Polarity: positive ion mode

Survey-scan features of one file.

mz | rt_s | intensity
113.017 | 613 | 1.1e1
732.286 | 613 | 5.1e0
201.008 | 614 | 1.4e1
109.521 | 614 | 4.3e0
155.002 | 615 | 2.9e1
367.151 | 615 | 1.9e1
102.032 | 615 | 4.1e0
102.093 | 615 | 1.9e1
354.270 | 615 | 1.5e1
139.031 | 616 | 4.1e0
659.373 | 617 | 1.5e1
146.992 | 617 | 6.1e0
677.382 | 617 | 5.1e0
149.960 | 617 | 4.1e0
143.963 | 618 | 1.8e1
360.322 | 618 | 1.1e1
128.956 | 619 | 3.2e1
201.018 | 619 | 1.6e1
111.989 | 619 | 1.5e1
335.262 | 619 | 8.1e0
353.275 | 619 | 3.6e1
186.959 | 619 | 2.8e1
346.295 | 619 | 2.1e1
100.013 | 620 | 9.1e0
242.901 | 620 | 5.1e0
114.020 | 620 | 4.1e0
361.309 | 620 | 4.1e0
115.967 | 621 | 2.1e1
694.400 | 621 | 2.1e1
354.272 | 621 | 1.2e1
169.982 | 621 | 9.1e0
102.128 | 622 | 6.1e0
112.519 | 622 | 1.3e1
114.977 | 623 | 6.5e0
382.302 | 624 | 3.2e0
184.990 | 625 | 2.4e1
390.334 | 625 | 7.2e0
110.518 | 625 | 4.1e0
519.324 | 625 | 3.5e1
101.011 | 625 | 5.1e0
